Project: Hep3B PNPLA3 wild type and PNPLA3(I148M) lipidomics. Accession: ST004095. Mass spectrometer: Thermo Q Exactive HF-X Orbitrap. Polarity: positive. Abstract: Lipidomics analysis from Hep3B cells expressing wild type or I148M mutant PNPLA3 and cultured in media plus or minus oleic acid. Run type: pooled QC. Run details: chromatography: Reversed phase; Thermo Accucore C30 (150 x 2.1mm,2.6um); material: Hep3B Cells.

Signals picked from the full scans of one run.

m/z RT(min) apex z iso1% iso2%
798.596 13.40 3.3e6 1 54 -
798.541 13.40 2.3e6 - - -
438.379 13.40 7.7e5 - - -
876.570 13.40 7.5e5 - - -
452.394 13.40 7.4e5 - - -
830.680 13.40 5.9e5 - - -
918.542 13.40 5.8e5 - - -
1106.756 13.41 1.5e6 1 46 -
1323.043 13.41 7.0e5 1 98 -
1028.916 13.41 6.9e5 - - -
527.434 13.41 6.3e5 - - -
1349.058 13.43 1.6e6 - - -
771.635 13.43 1.4e6 1 45 -
902.817 13.43 6.8e5 - - -
825.618 13.45 1.1e6 1 29 -
759.636 13.45 9.3e5 - - -
563.464 13.46 7.8e6 1 38 9
1103.940 13.46 3.1e6 1 80 31
579.438 13.46 2.3e6 1 35 -
691.526 13.46 1.1e6 - - -
1326.860 13.46 5.8e5 - - -
806.568 13.47 3.2e6 1 54 -
558.509 13.47 3.0e6 1 38 -
523.472 13.47 1.7e6 1 50 -
1350.060 13.47 1.2e6 - - -
848.616 13.47 1.1e6 1 41 -
986.713 13.47 7.5e5 1 93 -
1309.835 13.47 7.1e5 1 87 -
774.517 13.47 6.0e5 - - -
745.621 13.49 6.9e6 1 44 -
1129.955 13.49 4.8e6 1 79 32
285.242 13.49 4.1e6 1 17 -
1375.073 13.50 9.4e5 1 83 -
672.525 13.50 8.8e5 - - -
605.454 13.52 4.8e6 1 39 12
549.487 13.52 4.3e6 1 43 -
1151.015 13.52 1.0e6 - - -
1080.740 13.54 2.8e6 1 60 28
747.628 13.54 8.7e5 - - -
1102.722 13.54 6.4e5 - - -
1155.971 13.55 6.1e6 1 81 37
706.538 13.55 2.5e6 1 49 -
1205.986 13.55 1.4e6 1 88 -
688.550 13.55 1.3e6 1 53 -
850.632 13.55 1.1e6 - - -
846.599 13.55 6.4e5 - - -
655.469 13.57 3.3e6 1 46 20
863.634 13.57 2.5e6 - - -
617.513 13.57 1.6e6 1 49 -
723.510 13.57 6.5e5 - - -
1518.146 13.57 5.8e5 - - -
820.584 13.58 7.6e6 1 57 -
313.273 13.58 4.7e6 1 21 -
1232.002 13.58 1.9e6 1 101 38
361.273 13.58 1.5e6 1 30 -
1177.031 13.58 6.1e5 1 70 -
617.550 13.59 1.1e6 1 43 -
934.637 13.59 9.3e5 1 42 -
625.519 13.59 7.4e5 - - -
339.289 13.61 7.8e6 1 23 -
311.258 13.61 6.4e6 1 22 -
681.485 13.61 5.7e6 1 46 16
781.555 13.61 7.5e5 - - -
1570.175 13.61 6.8e5 - - -
822.635 13.61 5.7e5 - - -
643.529 13.63 3.7e6 1 52 -
524.540 13.63 2.7e6 1 35 -
1258.017 13.63 1.6e6 1 95 43
755.539 13.63 8.0e5 - - -
1528.132 13.63 6.5e5 1 79 -
1401.087 13.63 6.4e5 1 104 -
702.542 13.64 5.4e6 1 48 13
797.653 13.64 4.0e6 1 46 16
653.549 13.64 1.4e6 1 36 -
774.684 13.64 1.3e6 1 48 -
1502.114 13.64 1.1e6 1 84 52
768.334 13.64 8.4e5 - - -
780.942 13.64 8.3e5 - - -
629.550 13.66 6.6e6 1 44 14
591.534 13.66 3.1e6 1 36 -
1132.770 13.66 2.7e6 1 70 25
780.551 13.66 1.4e6 - - -
751.594 13.66 1.1e6 - - -
1363.074 13.66 9.2e5 1 77 42
1564.129 13.66 7.7e5 1 86 91
1390.092 13.66 7.4e5 - - -
740.556 13.66 6.2e5 - - -
1571.180 13.66 5.7e5 - - -
834.598 13.67 5.4e6 1 50 -
792.551 13.67 5.3e6 1 50 -
754.535 13.67 2.0e6 - - -
1540.132 13.67 1.6e6 1 98 54
1544.162 13.67 1.3e6 1 126 -
1532.157 13.67 6.5e5 - - -
387.289 13.67 6.4e5 - - -
860.613 13.68 1.9e6 1 52 -
1149.796 13.68 1.0e6 1 39 -
858.598 13.68 7.4e5 - - -
851.634 13.68 6.9e5 - - -
728.558 13.70 3.4e6 1 44 12
766.572 13.70 6.9e5 - - -
707.500 13.72 2.0e6 1 57 21
669.545 13.72 1.7e6 1 56 -
214.385 13.72 1.0e6 - - -
1197.961 13.72 6.2e5 1 70 -
818.640 13.72 5.9e5 1 61 -
691.527 13.73 5.6e6 1 52 14
745.593 13.73 5.2e6 - - -
1181.986 13.73 5.1e6 1 81 39
1389.089 13.73 9.9e5 - - -
1284.033 13.75 9.5e5 1 67 -
713.588 13.75 6.2e5 - - -
538.539 13.75 6.1e5 - - -
575.503 13.76 5.4e6 1 44 -
593.513 13.76 8.4e5 1 48 -
1203.048 13.76 8.3e5 1 90 -
1223.976 13.76 8.0e5 1 74 -
712.587 13.76 7.7e5 - - -
571.461 13.76 7.5e5 - - -
713.655 13.76 6.4e5 - - -
1263.831 13.78 1.1e6 1 62 -
822.598 13.79 6.1e6 1 53 -
719.649 13.79 6.9e5 - - -
703.654 13.79 6.3e5 - - -
771.637 13.81 1.3e6 1 48 -
774.535 13.82 1.1e6 - - -
890.637 13.85 1.0e6 1 55 -
970.719 13.87 1.1e6 1 62 -
641.549 13.87 6.0e5 - - -
847.690 13.87 6.0e5 1 45 -
794.605 13.88 5.3e6 1 52 -
1106.756 13.88 2.5e6 1 69 30
1222.344 13.88 6.4e5 1 58 -
820.621 13.90 4.0e6 1 49 -
824.615 13.90 3.4e6 1 53 -
778.575 13.90 2.8e6 1 56 15
1181.039 13.90 2.5e6 1 92 35
610.586 13.90 2.3e6 1 36 -
604.506 13.90 1.1e6 1 36 -
264.268 13.90 7.2e5 - - -
313.273 13.91 1.9e6 1 21 -
842.591 13.91 1.3e6 1 68 -
530.529 13.91 7.6e5 1 44 -
352.245 13.91 7.0e5 - - -
337.273 13.93 3.5e6 1 25 -
1234.018 13.93 2.5e6 1 78 37
1207.054 13.93 1.6e6 1 74 26
684.611 13.93 1.0e6 - - -
868.607 13.93 9.7e5 - - -
700.606 13.93 6.0e5 - - -
339.289 13.96 3.1e6 1 20 -
601.519 13.96 2.6e6 1 50 -
384.326 13.96 5.9e5 - - -
657.485 13.97 6.7e6 1 41 12
1260.033 13.97 2.7e6 1 95 45
619.530 13.97 1.2e6 1 46 -
667.613 13.99 1.9e6 - - -
663.567 13.99 8.2e5 1 38 -
703.626 14.00 3.0e6 - - -
665.655 14.00 2.0e6 - - -
722.596 14.00 1.2e6 - - -
1237.814 14.00 1.0e6 1 86 31
1011.905 14.00 1.0e6 - - -
274.274 14.02 2.2e6 - - -
724.605 14.02 1.9e6 - - -
708.609 14.02 8.4e5 - - -
1027.913 14.04 1.3e6 1 76 -
725.687 14.04 7.7e5 1 42 -
745.655 14.05 3.6e6 1 39 10
729.661 14.05 2.0e6 - - -
666.658 14.05 9.5e5 - - -
721.593 14.07 4.4e6 - - -
723.601 14.07 3.7e6 - - -
768.587 14.07 2.3e6 - - -
683.608 14.07 2.1e6 - - -
707.605 14.07 1.8e6 - - -
1005.856 14.07 1.4e6 1 72 24
657.592 14.07 1.3e6 - - -
1012.909 14.07 7.8e5 - - -
944.703 14.07 7.5e5 1 60 -
271.151 14.07 7.5e5 - - -
704.630 14.07 7.0e5 - - -
641.597 14.08 1.0e6 1 65 -
819.570 14.08 9.5e5 - - -
658.624 14.08 8.8e5 1 50 -
692.529 14.10 1.2e6 - - -
655.565 14.10 1.2e6 1 58 -
730.661 14.10 8.1e5 - - -
369.351 14.11 7.6e5 1 30 -
772.621 14.13 2.7e6 1 48 -
818.566 14.13 2.2e6 - - -
227.070 14.13 1.4e6 - - -
668.617 14.13 1.1e6 - - -
640.563 14.13 7.9e5 1 42 -
618.582 14.13 6.7e5 1 45 -
846.600 14.14 7.3e6 1 54 23
691.527 14.14 2.5e6 - - -
686.573 14.14 2.5e6 1 55 12
712.587 14.14 2.4e6 1 56 18
717.542 14.14 2.2e6 - - -
